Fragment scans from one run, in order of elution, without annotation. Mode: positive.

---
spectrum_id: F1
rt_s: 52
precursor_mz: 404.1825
mz: [182.081,136.075,188.070,200.091,164.071,183.084,154.086,146.060]
intensity: [100,20,10,9,7,6,5,3]

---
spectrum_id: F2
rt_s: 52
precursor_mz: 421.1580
mz: [222.074,204.063,188.071,223.075,160.076]
intensity: [100,13,12,11,7]

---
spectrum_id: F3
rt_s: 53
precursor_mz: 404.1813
mz: [182.081,136.076,200.091,188.071,183.084,164.072,154.087]
intensity: [100,16,11,10,7,6,5]

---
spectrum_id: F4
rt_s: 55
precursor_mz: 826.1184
mz: [622.029,188.070,623.032,205.097,146.059,540.010,189.070,624.029]
intensity: [100,29,20,9,4,4,3,3]

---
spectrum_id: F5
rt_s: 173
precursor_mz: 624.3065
mz: [622.029,540.005,477.990,558.016,455.988]
intensity: [100,14,5,5,3]

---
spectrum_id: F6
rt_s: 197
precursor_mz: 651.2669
mz: [321.145,303.133,261.122,622.033,322.148,155.117,632.281,359.184,239.130,188.117,340.165,459.150,630.312,380.166,562.292,549.771,219.075,626.297]
intensity: [100,39,17,12,11,11,10,10,10,9,9,9,9,9,9,9,8,8]

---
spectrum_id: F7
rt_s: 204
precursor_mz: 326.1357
mz: [146.060,243.111,147.067,261.123,136.075,164.071,148.075,256.124,303.132,260.117,244.115,320.136,273.123,215.125,321.149,122.063,304.139,191.052]
intensity: [100,67,58,44,42,40,38,33,32,22,22,15,15,14,12,12,12,11]

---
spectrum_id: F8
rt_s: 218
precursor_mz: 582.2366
mz: [211.134,212.138,210.127]
intensity: [100,19,11]

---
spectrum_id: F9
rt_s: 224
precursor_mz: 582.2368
mz: [211.133,210.128,212.138]
intensity: [100,14,13]

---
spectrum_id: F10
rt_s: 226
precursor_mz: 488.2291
mz: [183.102,184.104,182.096,485.305]
intensity: [100,15,11,4]

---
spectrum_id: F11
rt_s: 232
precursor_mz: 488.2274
mz: [183.103,184.106,182.096,199.098]
intensity: [100,12,11,4]

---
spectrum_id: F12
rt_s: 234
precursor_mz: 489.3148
mz: [183.103,184.104,177.112,182.095,487.235,474.186,133.085,221.139,489.309,183.140,181.087,185.133,168.101,188.141,150.083,443.176,329.999,87.048]
intensity: [100,25,13,12,9,7,6,6,5,5,5,5,5,5,5,4,4,4]

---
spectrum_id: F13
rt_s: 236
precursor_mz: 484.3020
mz: [484.302,183.102,156.076,482.289,438.295,182.096,110.072,157.082,211.134,439.297,466.291,272.128,197.120,111.075,175.115,464.284,195.140,387.476]
intensity: [100,54,40,35,22,12,11,6,6,6,5,5,4,4,4,4,4,3]

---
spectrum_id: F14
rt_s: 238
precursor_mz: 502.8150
mz: [197.118,198.123,213.101,500.302,87.045,147.119,501.307,482.293,170.063,183.104,177.109,500.268,84.081,284.127,375.201,345.145,500.222,176.121]
intensity: [100,13,7,7,5,5,5,4,4,4,4,4,4,4,4,3,3,3]

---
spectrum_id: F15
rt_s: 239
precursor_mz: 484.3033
mz: [183.102,484.305,466.289,184.105,482.290,182.094,197.122,438.293,199.096,211.132,404.162,140.070,171.117,170.123,468.324,264.146,157.098,163.044]
intensity: [100,70,17,17,14,14,13,11,7,7,6,6,6,6,6,5,5,5]

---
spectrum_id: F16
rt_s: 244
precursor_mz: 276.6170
mz: [183.101,197.116,184.107,182.097,118.064,105.069,193.064,198.124,105.036,181.099,147.983,99.063,181.997,137.046,155.088,136.078,131.068,165.069]
intensity: [100,24,17,11,8,7,5,4,4,4,4,4,4,4,4,3,3,3]

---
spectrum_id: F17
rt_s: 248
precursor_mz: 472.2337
mz: [183.102,184.105,182.096]
intensity: [100,13,11]

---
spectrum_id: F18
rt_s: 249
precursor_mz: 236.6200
mz: [183.102,166.075,184.107,199.074,165.074,181.091,169.089,167.075,182.097,156.077,119.072,200.080,92.055,147.067,159.065,170.070,122.058,175.039]
intensity: [100,32,31,23,9,8,8,7,7,6,6,6,5,5,5,4,4,4]

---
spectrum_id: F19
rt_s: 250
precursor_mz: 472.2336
mz: [183.102,184.106,182.096]
intensity: [100,13,13]

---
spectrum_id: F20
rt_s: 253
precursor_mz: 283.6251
mz: [197.119,211.134,183.104,196.114,198.122,119.074,184.101,163.087,235.078,203.048,145.066,237.058,105.072,119.052,210.121,137.094,142.064,220.995]
intensity: [100,24,23,16,13,9,6,5,5,5,5,5,5,5,4,4,4,4]

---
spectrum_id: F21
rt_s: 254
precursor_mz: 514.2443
mz: [211.133,212.137,210.127,197.118,514.241]
intensity: [100,15,11,9,4]

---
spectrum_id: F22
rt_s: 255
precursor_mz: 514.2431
mz: [211.134,197.118,212.137,210.128]
intensity: [100,15,12,8]

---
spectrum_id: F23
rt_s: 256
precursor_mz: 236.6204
mz: [183.102,184.107,182.096,166.075,199.074,172.039,167.083,181.087,92.056,144.045,146.061]
intensity: [100,22,16,16,14,9,8,8,5,5,4]

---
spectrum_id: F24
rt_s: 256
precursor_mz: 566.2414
mz: [211.133,277.076,195.103,212.138,210.126,196.108,278.077,197.118,276.069,440.279,183.105,213.142,563.359,159.078]
intensity: [100,34,17,16,13,11,9,8,6,5,5,4,3,3]

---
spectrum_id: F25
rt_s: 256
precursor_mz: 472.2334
mz: [183.102,184.106,182.096]
intensity: [100,12,11]

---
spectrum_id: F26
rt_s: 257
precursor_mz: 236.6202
mz: [183.102,184.106,166.077,182.096,172.041,199.072,181.085,144.044,167.082,92.055,128.051,185.113,157.093,171.063,91.055]
intensity: [100,22,18,15,12,10,7,7,7,5,4,4,3,3,3]

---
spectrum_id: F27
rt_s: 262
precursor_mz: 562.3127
mz: [562.317,183.102,544.303,137.058,560.328,203.091,546.325,426.160,197.118,110.071,277.078,325.173,196.107,100.993,277.116,354.122,233.144,552.252]
intensity: [100,13,12,11,11,11,11,10,10,9,9,9,8,8,8,8,8,8]

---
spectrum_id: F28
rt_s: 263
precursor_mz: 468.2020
mz: [183.102,184.105,182.096,303.054,158.118,173.135]
intensity: [100,16,14,8,6,3]

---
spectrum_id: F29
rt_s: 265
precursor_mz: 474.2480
mz: [183.102,184.106,182.097]
intensity: [100,27,11]

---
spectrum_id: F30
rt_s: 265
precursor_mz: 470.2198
mz: [183.102,184.105,182.096]
intensity: [100,14,13]

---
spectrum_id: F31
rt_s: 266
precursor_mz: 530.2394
mz: [225.113,183.102,226.116,184.086,224.105]
intensity: [100,26,12,8,6]

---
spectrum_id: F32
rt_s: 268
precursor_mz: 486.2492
mz: [197.118,198.121,196.111]
intensity: [100,14,11]

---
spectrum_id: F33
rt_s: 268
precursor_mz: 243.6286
mz: [183.102,197.117,184.107,182.096,196.112,132.103,146.060,162.055,144.046,168.078,103.060,134.015,155.079,167.090,181.086,169.087,113.987,133.105]
intensity: [100,25,25,16,15,8,8,6,5,5,5,5,5,5,5,5,4,4]

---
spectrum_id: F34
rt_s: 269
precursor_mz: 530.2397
mz: [225.113,183.102,226.117,184.086,224.105]
intensity: [100,27,15,8,8]

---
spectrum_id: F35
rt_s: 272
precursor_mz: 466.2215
mz: [197.118,183.105,198.119,184.108,196.109,121.101,466.222,220.139,450.308,464.263,129.073,149.095,349.114,277.216,161.131,342.136,343.228,464.335]
intensity: [100,23,17,8,7,7,6,6,6,5,4,4,4,4,4,3,3,3]

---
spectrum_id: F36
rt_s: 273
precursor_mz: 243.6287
mz: [183.102,197.118,172.039,182.097,184.106,99.064,198.122,144.044,196.111,181.087,200.105,91.049,116.049,92.055,180.079,155.087,166.072,173.043]
intensity: [100,97,25,20,15,14,13,12,11,11,10,5,5,4,4,4,3,3]

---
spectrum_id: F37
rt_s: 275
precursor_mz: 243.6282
mz: [183.102,197.118,182.095,172.040,184.107,198.123,200.103,196.111,181.088,155.083,116.051,92.054,99.062,170.076,144.044,169.090,134.059,173.044]
intensity: [100,93,32,24,17,16,12,11,10,9,8,8,7,6,6,5,5,5]

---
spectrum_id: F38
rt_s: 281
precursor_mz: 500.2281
mz: [211.097,210.092,212.101,183.102,211.131,184.088,197.118]
intensity: [100,14,13,11,6,5,4]

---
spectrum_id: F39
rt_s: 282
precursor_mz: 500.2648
mz: [211.134,197.118,500.264,212.137,210.128,198.122,196.111]
intensity: [100,35,24,16,8,5,4]

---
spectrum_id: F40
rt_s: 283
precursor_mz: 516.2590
mz: [225.113,183.102,226.116,184.087,211.134,224.106]
intensity: [100,41,20,10,9,6]

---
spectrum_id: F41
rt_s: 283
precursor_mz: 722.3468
mz: [722.345,238.108,237.102,278.139,622.034,239.122,511.346,522.243,211.124,536.212,720.400,102.056,196.109,222.091,720.315,620.182,452.128,183.108]
intensity: [100,8,7,6,5,5,4,4,4,4,4,3,3,3,3,3,3,3]

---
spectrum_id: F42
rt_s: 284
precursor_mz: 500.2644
mz: [211.133,211.097,197.118,500.264,212.137,210.127,212.101,198.121,196.112,210.091,183.103]
intensity: [100,58,48,18,16,12,8,7,6,3,3]

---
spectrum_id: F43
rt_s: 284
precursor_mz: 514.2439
mz: [225.113,183.103,226.116,224.106,184.087,182.095]
intensity: [100,31,12,11,7,6]

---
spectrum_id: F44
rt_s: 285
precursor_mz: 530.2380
mz: [225.113,183.103,226.116,224.107,241.107,184.089,182.095]
intensity: [100,29,16,11,8,7,4]

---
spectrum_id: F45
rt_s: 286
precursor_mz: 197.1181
mz: [197.117,182.095,155.085,154.075,183.100,181.088,168.090,166.075,195.101,156.088,167.082,165.069,129.067,194.099,180.078,153.065,169.104,170.110]
intensity: [100,80,50,23,19,18,14,13,12,10,7,6,6,6,6,5,5,5]

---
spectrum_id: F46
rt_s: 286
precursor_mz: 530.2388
mz: [225.113,183.101,241.107,224.108,226.116,184.089,197.118,182.098,242.111,198.123,211.100,199.098,196.111]
intensity: [100,28,21,20,15,12,6,5,4,4,4,4,3]

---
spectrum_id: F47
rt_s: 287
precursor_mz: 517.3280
mz: [225.113,501.368,226.116,183.102,325.253,147.077,371.261,147.115,211.098,438.332,184.086,184.104,337.250,307.243,145.101,502.366,483.360,353.248]
intensity: [100,37,32,26,22,17,15,14,11,9,8,8,8,8,8,7,7,6]

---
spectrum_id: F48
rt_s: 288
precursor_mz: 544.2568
mz: [255.123,183.105,256.127,209.117,211.134,429.230,411.218,541.319,527.206,483.260,210.126,498.249,325.256,447.240,431.273,430.294,412.220,393.209]
intensity: [100,27,20,19,18,15,14,10,10,10,9,9,8,7,7,6,6,6]

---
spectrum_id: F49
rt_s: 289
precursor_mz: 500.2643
mz: [211.133,212.137,197.118,210.127,500.264,196.112,211.098]
intensity: [100,15,14,10,6,4,3]

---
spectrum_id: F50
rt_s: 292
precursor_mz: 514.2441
mz: [225.113,183.102,226.116,224.106,184.088]
intensity: [100,28,16,12,10]

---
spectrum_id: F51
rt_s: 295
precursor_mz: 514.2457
mz: [225.112,183.103,226.116,224.106,184.086,184.107,182.096]
intensity: [100,33,15,8,5,5,4]

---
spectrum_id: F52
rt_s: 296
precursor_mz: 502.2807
mz: [211.097,197.118,211.134,502.280,212.100,183.102,212.137,198.124,196.112,483.318,210.090,210.130,499.271,184.090,500.269]
intensity: [100,68,65,41,13,13,11,9,8,7,7,5,5,4,3]

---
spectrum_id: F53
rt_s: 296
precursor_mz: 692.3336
mz: [692.333,129.106,130.065,183.101,622.025,601.245,595.313,106.052,379.132,131.078,530.776,336.055,543.181,482.118,136.079,615.307,402.162,189.071]
intensity: [100,14,10,9,8,7,7,7,7,7,7,6,6,6,6,6,6,6]

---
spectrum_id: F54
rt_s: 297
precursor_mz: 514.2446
mz: [225.113,184.087,226.116,183.101,224.107,211.098,185.092]
intensity: [100,17,14,6,5,3,3]

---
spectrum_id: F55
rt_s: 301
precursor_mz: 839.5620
mz: [431.272,432.273,129.104,454.292,536.228,197.133,449.280,169.095,159.117,283.138,398.216,304.119,345.148,225.121,228.132,753.382,336.153,173.054]
intensity: [100,33,25,23,22,17,15,13,13,12,12,12,10,10,9,9,9,8]

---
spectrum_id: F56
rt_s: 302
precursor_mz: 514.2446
mz: [225.112,183.102,226.116,224.106,184.086,182.095]
intensity: [100,30,17,12,12,4]

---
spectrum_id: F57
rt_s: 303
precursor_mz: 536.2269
mz: [263.059,183.102,516.331,534.341,498.321,536.230,517.333,262.054,264.062,247.168,147.118,518.330,313.213,133.103,225.119,351.223,409.306,184.109]
intensity: [100,98,53,32,30,27,15,15,14,11,10,9,8,8,7,7,7,7]

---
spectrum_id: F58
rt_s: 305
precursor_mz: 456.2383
mz: [183.103,184.105,182.096]
intensity: [100,14,11]

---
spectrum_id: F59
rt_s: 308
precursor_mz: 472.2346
mz: [199.098,274.144,200.100,146.059,198.090,164.070,183.102,171.104,197.115,173.132,275.145,445.226,199.146,153.069,145.101,154.075,147.063]
intensity: [100,26,17,15,13,8,6,6,5,5,5,4,4,4,3,3,3]

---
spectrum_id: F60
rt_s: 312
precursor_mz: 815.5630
mz: [355.263,409.161,373.272,356.266,374.277,410.165,337.251,410.267]
intensity: [100,54,44,21,9,9,5,3]

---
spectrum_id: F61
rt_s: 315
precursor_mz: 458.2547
mz: [183.102,184.105,182.097,325.252]
intensity: [100,14,13,3]

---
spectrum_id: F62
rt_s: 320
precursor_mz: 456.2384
mz: [183.102,184.106,182.096]
intensity: [100,12,10]

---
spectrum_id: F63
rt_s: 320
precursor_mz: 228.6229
mz: [183.103,166.075,184.107,199.076,182.095,165.074,129.034,146.061,167.076,180.078,200.076,162.050,156.043,170.102,174.057,169.085,105.053,168.096]
intensity: [100,24,21,16,15,11,7,6,6,6,5,5,5,4,4,3,3,3]

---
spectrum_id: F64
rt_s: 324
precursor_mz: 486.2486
mz: [213.113,214.115,212.106,274.144,198.088,146.059,256.133]
intensity: [100,12,10,8,8,7,3]

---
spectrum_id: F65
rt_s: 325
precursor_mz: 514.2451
mz: [225.113,183.102,211.133,226.117,224.107,184.086,182.095,257.139,497.275]
intensity: [100,29,15,11,8,7,5,4,4]

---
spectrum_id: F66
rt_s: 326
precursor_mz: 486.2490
mz: [213.113,214.116,212.107,198.090,146.060,274.143,164.071]
intensity: [100,14,10,10,9,9,3]

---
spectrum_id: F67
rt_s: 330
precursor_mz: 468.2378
mz: [197.118,198.121,196.111,183.101]
intensity: [100,14,11,4]

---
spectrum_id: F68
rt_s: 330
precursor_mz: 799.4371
mz: [409.161,413.264,410.164,391.283,414.270,411.246,373.271]
intensity: [100,29,22,5,4,4,4]

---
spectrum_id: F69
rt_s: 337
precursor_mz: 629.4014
mz: [629.401,340.156,168.090,195.102,341.161,225.115,246.978,627.321,298.068,326.143,521.213,611.274,484.228,234.108,439.720,408.102,412.666,517.256]
intensity: [100,18,17,17,8,7,6,5,5,5,5,5,5,4,4,4,4,4]

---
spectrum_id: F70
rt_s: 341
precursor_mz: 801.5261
mz: [411.250,412.253,413.264,414.269]
intensity: [100,27,24,5]

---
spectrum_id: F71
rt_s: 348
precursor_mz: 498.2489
mz: [225.113,183.102,226.116,224.106,184.087,182.095]
intensity: [100,29,14,10,7,4]

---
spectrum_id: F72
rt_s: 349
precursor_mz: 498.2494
mz: [225.113,183.102,226.116,224.107,184.087,182.095]
intensity: [100,35,15,12,10,4]

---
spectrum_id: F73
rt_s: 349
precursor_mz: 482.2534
mz: [197.118,211.133,482.254,212.139,196.112,211.096,198.121,210.128,210.093,467.227,183.101]
intensity: [100,89,52,18,16,14,8,7,5,5,4]

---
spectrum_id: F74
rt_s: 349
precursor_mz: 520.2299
mz: [197.116,520.231,198.121,196.113,183.103,226.119,518.377,517.341,225.110,337.237,184.104,182.096,465.249,500.341]
intensity: [100,55,21,8,8,7,6,6,6,4,3,3,3,3]

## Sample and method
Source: Mus musculus
MS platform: impact
Study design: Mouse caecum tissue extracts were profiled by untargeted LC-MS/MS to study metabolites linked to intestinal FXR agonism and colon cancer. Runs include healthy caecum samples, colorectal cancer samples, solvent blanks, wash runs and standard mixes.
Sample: extract: methanol-water (1:1); health: healthy; material: caecum tissue; method: C18 RP-UHPLC, Bruker Maxis Impact, positive ESI
Study: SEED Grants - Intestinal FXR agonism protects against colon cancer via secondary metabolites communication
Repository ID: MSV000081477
